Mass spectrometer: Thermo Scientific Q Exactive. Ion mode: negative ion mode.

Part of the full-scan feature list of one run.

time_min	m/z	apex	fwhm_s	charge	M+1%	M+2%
1.68	106.041	3.1e5	2	-	-	-
1.86	273.128	6.7e5	11	2	25	-
1.87	498.931	2.4e5	12	-	-	-
1.88	100.946	9.6e5	10	-	-	-
1.89	106.041	3.2e5	4	-	-	-
1.89	259.112	2.6e5	9	2	28	-
1.89	649.126	5.3e5	12	1	38	-
1.89	298.943	4.4e5	12	-	-	-
1.89	315.110	4.3e5	13	-	-	-
1.89	509.331	2.5e5	10	1	32	-
1.90	321.044	3.0e5	9	-	-	-
1.90	332.676	2.4e5	10	-	-	-
1.90	465.305	2.2e5	10	1	35	-
1.90	217.977	2.5e5	12	-	-	-
1.90	321.211	2.3e5	10	-	-	-
1.91	293.180	7.2e5	10	-	-	-
1.92	332.174	5.2e5	9	-	-	-
1.92	239.998	4.9e5	15	1	14	-
1.92	305.049	3.4e5	10	1	17	-
1.94	279.164	4.5e5	10	-	-	-
1.94	243.032	3.6e5	14	-	-	-
1.95	242.911	8.6e5	15	-	-	-
1.95	309.175	5.6e5	10	1	15	-
1.95	387.185	2.5e5	9	1	24	-
1.95	218.979	2.2e5	11	-	-	-
1.96	483.170	7.0e5	14	-	-	-
1.96	489.278	5.5e5	14	-	-	-
1.96	421.227	4.8e5	11	-	-	-
1.96	417.211	3.7e5	9	1	30	-
1.96	239.086	2.1e5	7	2	27	-
1.97	172.991	1.5e6	12	-	-	-
1.97	535.284	3.9e5	10	-	-	-
1.97	353.201	2.9e5	9	1	20	-
1.97	281.060	2.9e5	8	2	28	-
1.97	373.169	2.2e5	9	1	23	-
1.98	240.914	1.2e6	15	-	-	-
1.98	249.150	6.7e5	10	-	-	-
1.98	369.136	2.1e5	12	-	-	-
1.98	250.145	3.6e5	11	-	-	-
1.99	323.169	3.0e5	10	-	-	-
1.99	315.137	2.6e5	9	-	-	-
2.00	316.117	3.9e5	10	2	34	-
2.00	263.166	2.7e5	10	-	-	-
2.00	309.154	2.2e5	9	1	22	-
2.01	253.966	5.8e5	7	-	-	-
2.01	235.098	2.6e5	11	-	-	-
2.01	385.131	5.0e5	12	-	-	-
2.01	506.942	2.2e5	7	-	-	-
2.03	308.120	3.1e5	10	-	-	-
2.03	841.503	2.6e5	8	1	49	-
2.04	865.503	1.3e6	8	1	54	20
2.04	321.175	9.5e5	8	1	17	-
2.04	314.976	6.7e5	15	1	11	-
2.04	277.185	2.7e5	9	-	-	-
2.04	316.135	2.6e5	5	-	-	-
2.04	504.946	2.6e5	8	-	-	-
2.05	226.916	1.4e6	10	1	7	18
2.05	230.013	6.1e5	11	1	8	-
2.05	261.150	2.7e5	11	1	23	-
2.05	315.073	2.9e5	17	-	-	-
2.05	243.992	2.2e5	15	-	-	-
2.06	221.046	3.7e5	10	-	-	-
2.07	223.134	1.2e6	9	1	14	-
2.07	299.078	1.2e6	12	1	15	-
2.07	195.030	3.7e5	12	-	-	-
2.07	269.213	3.1e5	9	-	-	-
2.07	398.336	2.3e5	13	-	-	-
2.07	247.083	2.3e5	14	-	-	-
2.08	193.087	4.3e5	11	-	-	-
2.08	221.119	3.2e5	9	-	-	-
2.08	239.014	2.7e5	10	-	-	-
2.09	292.623	1.6e6	5	2	31	-
2.09	432.222	1.4e6	8	1	24	-
2.09	293.631	9.7e5	5	2	31	-
2.09	291.615	6.4e5	5	2	32	-
2.09	299.095	3.7e5	10	-	-	-
2.09	551.269	3.6e5	10	1	32	-
2.10	286.623	1.7e6	5	2	34	-
2.10	285.615	8.4e5	5	2	32	-
2.10	217.018	2.4e5	12	-	-	-
2.11	207.066	3.4e5	9	-	-	-
2.11	408.222	2.2e5	7	-	-	-
2.12	280.613	2.4e5	6	-	-	-
2.13	280.622	7.3e5	5	2	33	-
2.13	411.349	4.1e5	8	1	28	-
2.13	255.088	1.4e6	5	2	28	-
2.13	193.051	1.1e6	8	-	-	-
2.13	278.607	1.0e6	5	2	31	-
2.13	169.014	3.8e5	9	-	-	-
2.13	553.284	3.5e5	7	1	37	-
2.13	262.096	2.6e5	5	-	-	-
2.13	313.275	2.1e5	10	-	-	-
2.15	179.035	1.0e6	7	1	13	-
2.15	249.078	1.3e6	5	2	31	-
2.15	257.213	4.7e5	9	1	18	-
2.15	450.302	2.5e5	5	-	-	-
2.15	121.066	2.1e5	7	-	-	-
2.16	483.152	4.4e5	5	1	28	-
2.16	207.012	3.9e5	7	-	-	-
2.19	247.072	3.8e5	5	-	-	-
2.19	234.065	6.2e5	5	-	-	-
2.19	300.620	3.1e5	8	-	-	-
2.19	172.025	2.5e5	7	-	-	-
2.19	185.028	2.2e5	5	-	-	-
2.20	369.301	1.1e6	8	1	28	-
2.20	239.129	8.9e5	10	-	-	-
2.20	793.503	6.2e5	5	1	46	-
2.20	817.503	5.5e5	7	1	64	-
2.20	465.431	4.9e5	5	1	34	-
2.20	285.062	4.6e5	11	-	-	-
2.20	414.305	3.5e5	4	-	-	-
2.20	440.318	3.4e5	4	-	-	-
2.20	428.318	2.7e5	5	-	-	-
2.20	493.426	2.6e5	4	-	-	-
2.20	245.067	2.3e5	6	-	-	-
2.20	535.437	2.2e5	5	-	-	-
2.20	796.521	2.1e5	3	-	-	-
2.21	181.087	7.9e5	6	-	-	-
2.21	416.317	6.9e5	6	-	-	-
2.21	473.165	6.8e5	6	1	28	-
2.21	291.160	3.1e5	5	-	-	-
2.21	387.275	2.6e5	5	-	-	-
2.21	163.487	2.3e5	3	-	-	-
2.21	426.302	3.5e5	4	-	-	-
2.21	339.217	3.1e5	5	-	-	-
2.21	797.534	2.8e5	6	-	-	-
2.22	229.181	8.8e5	9	-	-	-
2.22	402.301	8.4e5	5	1	34	-
2.22	271.228	8.3e5	7	1	21	-
2.22	137.024	7.9e5	5	-	-	-
2.22	437.400	3.4e5	5	-	-	-
2.22	307.119	2.4e5	4	-	-	-
2.22	423.385	1.6e6	6	1	31	-
2.22	399.276	1.2e6	6	-	-	-
2.22	330.243	5.6e5	7	-	-	-
2.22	233.155	4.0e5	7	-	-	-
2.22	767.487	3.9e5	4	-	-	-
2.22	455.339	3.9e5	5	-	-	-
2.22	479.411	3.8e5	5	-	-	-
2.22	409.237	3.5e5	4	-	-	-
2.22	452.383	2.6e5	4	-	-	-
2.22	342.237	2.4e5	4	-	-	-
2.23	277.145	1.1e6	6	1	19	-
2.23	423.221	6.9e5	4	-	-	-
2.23	351.327	6.7e5	5	-	-	-
2.23	795.518	4.4e5	6	-	-	-
2.23	213.012	3.1e5	5	-	-	-
2.23	382.332	8.6e5	5	-	-	-
2.23	325.217	7.1e5	7	-	-	-
2.23	327.464	6.2e5	3	-	-	-
2.23	592.226	2.6e5	4	-	-	-
2.23	281.103	2.6e5	5	-	-	-
2.24	353.343	1.7e6	5	1	25	-
2.24	394.333	5.6e5	6	-	-	-
2.24	369.320	3.8e5	4	-	-	-
2.24	693.583	2.4e5	3	-	-	-
2.24	370.279	2.2e5	3	-	-	-
2.24	201.113	2.2e5	1	-	-	-
2.24	364.213	2.1e5	1	-	-	-
2.24	359.296	1.1e6	5	-	-	-
2.24	327.459	7.0e5	5	-	-	-
2.24	368.361	6.6e5	5	-	-	-
2.24	400.279	3.5e5	6	-	-	-
2.24	368.263	3.1e5	2	-	-	-
2.24	225.077	3.0e5	4	-	-	-
2.24	495.406	2.9e5	5	-	-	-
2.24	746.506	2.4e5	4	-	-	-
2.25	357.280	1.5e6	5	1	28	-
2.25	223.098	6.5e5	5	-	-	-
2.25	392.317	6.3e5	4	-	-	-
2.25	283.451	6.1e5	2	-	-	-
2.25	347.134	3.7e5	5	-	-	-
2.25	361.151	2.9e5	11	-	-	-
2.25	421.333	2.3e5	2	-	-	-
2.25	427.161	2.3e5	4	-	-	-
2.25	373.151	2.3e5	5	-	-	-
2.25	215.165	1.3e6	5	-	-	-
2.25	335.296	9.6e5	5	-	-	-
2.25	327.004	7.0e5	5	-	-	-
2.25	243.197	6.7e5	3	-	-	-
2.25	299.150	3.4e5	6	-	-	-
2.25	345.156	3.3e5	11	-	-	-
2.25	315.182	3.3e5	7	-	-	-
2.25	659.504	3.2e5	4	-	-	-
2.25	507.406	2.8e5	5	-	-	-
2.25	469.343	2.6e5	2	-	-	-
2.25	457.317	2.5e5	3	-	-	-
2.25	495.369	2.5e5	5	-	-	-
2.25	367.140	2.3e5	5	-	-	-
2.26	333.280	1.7e6	5	1	22	-
2.26	409.332	1.5e6	6	1	25	-
2.26	368.317	1.2e6	5	-	-	-
2.26	633.489	1.2e6	3	1	48	-
2.26	325.312	8.2e5	5	1	33	-
2.26	657.488	7.6e5	3	-	-	-
2.26	451.379	6.2e5	6	-	-	-
2.26	407.317	6.1e5	3	-	-	-
2.26	459.345	5.2e5	5	-	-	-
2.26	187.061	4.4e5	5	-	-	-
2.26	247.171	3.5e5	5	-	-	-
2.26	649.614	3.4e5	2	-	-	-
2.26	241.145	3.4e5	5	-	-	-
2.26	465.395	3.1e5	6	-	-	-
2.26	413.182	2.9e5	4	-	-	-
2.26	323.114	2.8e5	6	-	-	-
2.26	469.281	2.8e5	3	-	-	-
2.26	439.270	2.7e5	5	-	-	-
2.26	539.396	2.4e5	6	-	-	-
2.26	169.087	1.6e6	4	-	-	-
2.26	303.027	1.0e6	2	-	-	-
2.26	509.421	7.6e5	6	-	-	-
2.26	367.322	7.0e5	4	-	-	-
2.26	469.390	6.4e5	4	-	-	-
2.26	593.551	6.3e5	3	-	-	-
2.26	493.390	5.8e5	5	-	-	-
2.26	626.271	5.4e5	5	-	-	-
2.26	615.536	5.0e5	1	-	-	-
2.26	745.502	4.9e5	6	-	-	-
2.26	635.505	4.9e5	3	-	-	-
2.26	323.295	4.5e5	4	-	-	-
2.26	427.306	4.4e5	6	-	-	-
2.26	385.236	4.0e5	3	-	-	-
2.26	523.400	3.5e5	7	-	-	-
2.26	241.108	3.1e5	6	-	-	-
2.26	360.300	3.1e5	5	-	-	-
2.26	379.322	3.0e5	3	-	-	-
2.27	451.343	9.6e5	5	1	33	-
2.27	395.353	9.5e5	5	-	-	-
2.27	423.348	8.8e5	4	1	33	-
2.27	455.375	5.4e5	5	-	-	-
2.27	785.497	5.3e5	2	-	-	-
2.27	324.115	4.1e5	3	-	-	-
2.27	284.080	4.0e5	1	-	-	-
2.27	342.247	4.0e5	3	-	-	-
2.27	783.482	3.6e5	3	-	-	-
2.27	479.375	3.3e5	5	-	-	-
2.27	115.921	3.2e5	6	-	-	-
2.27	429.213	3.1e5	6	-	-	-
2.27	609.489	1.1e6	4	1	45	-
2.27	437.364	8.7e5	5	-	-	-
2.27	363.210	8.2e5	5	-	-	-
2.27	208.976	6.6e5	3	-	-	-
2.27	511.400	5.7e5	3	-	-	-
2.27	465.359	4.6e5	3	-	-	-
2.27	288.610	4.4e5	6	-	-	-
2.27	537.380	3.5e5	3	-	-	-
2.28	286.604	1.5e6	6	-	-	-
2.28	509.385	6.6e5	6	-	-	-
2.28	453.359	5.7e5	15	-	-	-
2.28	315.233	5.2e5	4	-	-	-
2.28	73.250	4.6e5	4	-	-	-
2.28	294.601	4.2e5	4	-	-	-
2.28	217.018	3.7e5	3	-	-	-
2.28	457.281	3.5e5	2	-	-	-
2.28	605.458	2.1e5	2	-	-	-
2.28	613.520	1.5e6	3	1	50	-
2.28	269.140	1.3e6	9	-	-	-
2.28	203.002	9.3e5	2	-	-	-
2.28	581.551	7.5e5	4	-	-	-
2.28	591.536	6.9e5	5	-	-	-
2.28	468.378	5.6e5	4	-	-	-
2.28	439.379	5.2e5	6	-	-	-
2.28	84.951	5.1e5	3	-	-	-
2.28	592.539	4.5e5	2	-	-	-
2.28	594.556	4.0e5	2	-	-	-
2.28	341.297	3.9e5	4	-	-	-
2.29	399.221	9.4e5	5	-	-	-
2.29	389.182	8.2e5	3	-	-	-
2.29	377.236	8.1e5	7	-	-	-
2.29	282.898	6.8e5	6	-	-	-
2.29	171.012	6.8e5	6	-	-	-
2.29	263.130	6.1e5	2	-	-	-
2.29	369.119	5.4e5	2	-	-	-
2.29	415.234	5.0e5	2	-	-	-
2.29	156.996	1.3e6	3	-	-	-
2.29	553.520	7.3e5	5	-	-	-
2.29	357.119	6.6e5	9	-	-	-
2.29	230.013	6.3e5	3	-	-	-
2.29	375.312	5.5e5	5	-	-	-
2.29	654.303	4.5e5	8	-	-	-
2.29	483.405	4.2e5	4	-	-	-
2.29	407.281	4.1e5	6	-	-	-
2.30	583.473	1.4e6	4	1	46	-
2.30	82.954	1.2e6	5	-	-	-
2.30	319.242	1.1e6	6	-	-	-
2.30	225.113	8.4e5	8	-	-	-
2.30	199.098	7.8e5	13	-	-	-
2.30	96.960	6.8e5	2	-	-	-
2.30	380.255	6.7e5	5	-	-	-
2.30	273.062	6.6e5	6	-	-	-
2.30	345.119	5.3e5	3	-	-	-
2.30	112.972	5.1e5	3	-	-	-
2.30	383.190	4.3e5	3	-	-	-
2.30	194.906	1.1e6	3	-	-	-
2.30	126.905	8.3e5	5	-	-	-
2.30	446.328	6.8e5	5	-	-	-
2.30	375.221	5.8e5	6	-	-	-
2.30	293.248	5.5e5	4	-	-	-
2.30	481.390	5.2e5	7	-	-	-
2.30	185.082	4.9e5	3	-	-	-
2.30	300.190	4.7e5	3	-	-	-
2.30	122.033	4.3e5	2	-	-	-
2.30	321.237	4.2e5	3	-	-	-
2.30	383.354	4.0e5	4	-	-	-
2.30	115.921	3.9e5	2	-	-	-
2.30	525.380	3.8e5	2	-	-	-
2.30	167.071	3.8e5	2	-	-	-
2.30	150.056	2.3e5	2	-	-	-
2.30	330.272	2.1e5	2	-	-	-
2.31	286.273	1.6e6	5	-	-	-
2.31	515.305	6.0e5	10	-	-	-
2.31	95.952	4.4e5	3	-	-	-
2.31	525.416	4.3e5	6	-	-	-
2.31	429.177	4.2e5	2	-	-	-
2.31	401.254	2.4e5	3	-	-	-
2.31	561.489	1.6e6	5	1	50	-
2.31	403.197	1.3e6	5	-	-	-
2.31	253.108	1.2e6	5	-	-	-
2.31	439.343	1.1e6	6	-	-	-
2.31	283.631	7.1e5	4	-	-	-
2.31	289.618	6.8e5	3	-	-	-
2.31	253.072	6.0e5	6	-	-	-
2.31	421.227	5.6e5	4	-	-	-
2.31	337.275	5.5e5	5	-	-	-
2.31	287.106	4.5e5	5	-	-	-
2.31	373.150	4.5e5	2	-	-	-
2.31	327.042	4.5e5	1	-	-	-
2.32	536.476	1.7e6	3	-	-	-
2.32	365.269	1.5e6	7	-	-	-
2.32	395.317	1.5e6	7	1	35	-
2.32	156.963	1.5e6	3	-	-	-
2.32	254.623	1.4e6	5	-	-	-
2.32	271.082	1.2e6	13	-	-	-
2.32	327.109	1.2e6	6	-	-	-
2.32	426.331	1.1e6	5	-	-	-
2.32	423.312	1.1e6	5	-	-	-
2.32	257.067	1.0e6	15	-	-	-
2.32	427.344	8.9e5	6	-	-	-
2.32	231.051	8.2e5	4	-	-	-
2.32	258.242	7.9e5	5	-	-	-
2.32	182.046	7.5e5	4	-	-	-
2.32	331.104	5.7e5	9	-	-	-
2.32	513.479	5.6e5	4	-	-	-
2.32	304.066	5.5e5	2	-	-	-
2.32	303.433	5.5e5	2	-	-	-
2.32	275.046	5.5e5	5	-	-	-
2.32	480.280	5.2e5	3	-	-	-
2.32	525.489	5.1e5	3	-	-	-
2.32	383.135	5.0e5	6	-	-	-
2.32	355.103	4.9e5	3	-	-	-
2.32	314.242	4.7e5	12	-	-	-
2.32	254.221	1.4e6	5	-	-	-
2.32	325.094	6.8e5	5	-	-	-
2.32	243.051	6.1e5	5	-	-	-
2.32	279.614	4.2e5	2	-	-	-
2.33	339.109	7.9e5	5	-	-	-
2.33	303.406	6.3e5	3	-	-	-
2.33	453.322	6.1e5	7	-	-	-
2.33	299.223	5.6e5	13	-	-	-
2.33	379.286	5.2e5	2	-	-	-
2.33	151.040	4.2e5	4	-	-	-
2.34	325.275	1.4e6	5	-	-	-
2.34	388.156	1.4e6	9	-	-	-
2.34	656.425	7.8e5	9	-	-	-
2.34	413.328	7.7e5	5	-	-	-
2.34	453.395	7.1e5	5	-	-	-
2.34	187.098	5.6e5	4	-	-	-
2.34	275.202	5.4e5	5	-	-	-
2.34	294.620	5.3e5	4	-	-	-
2.34	163.040	5.2e5	5	-	-	-
2.34	199.025	5.2e5	4	-	-	-
2.34	348.203	4.9e5	3	-	-	-
2.34	437.328	4.6e5	3	-	-	-
2.34	366.272	4.5e5	5	-	-	-
2.34	296.112	4.3e5	6	-	-	-
2.34	434.239	4.1e5	1	-	-	-
2.34	409.296	1.7e6	6	1	32	-
2.34	541.510	1.2e6	4	-	-	-
2.34	337.239	1.2e6	5	-	-	-
2.34	309.170	1.2e6	7	-	-	-
2.34	395.244	1.1e6	15	-	-	-
2.34	317.160	9.8e5	7	-	-	-
2.34	891.531	9.4e5	4	-	-	-
2.34	467.338	9.0e5	8	-	-	-
2.34	299.250	8.2e5	5	-	-	-
2.34	920.565	6.9e5	3	-	-	-
2.34	481.353	6.8e5	8	-	-	-
2.34	483.370	6.8e5	6	-	-	-
2.34	166.051	6.4e5	6	-	-	-
2.34	287.222	6.3e5	7	-	-	-
2.34	384.312	5.2e5	4	-	-	-
2.34	495.333	4.7e5	8	-	-	-
2.34	465.323	4.6e5	4	-	-	-
2.34	251.202	4.1e5	3	-	-	-
2.34	135.971	4.0e5	2	-	-	-
2.35	201.150	1.1e6	4	-	-	-
2.35	279.386	1.0e6	3	-	-	-
2.35	281.403	9.0e5	3	-	-	-
2.35	341.306	8.8e5	4	-	-	-
2.35	368.288	7.8e5	6	-	-	-
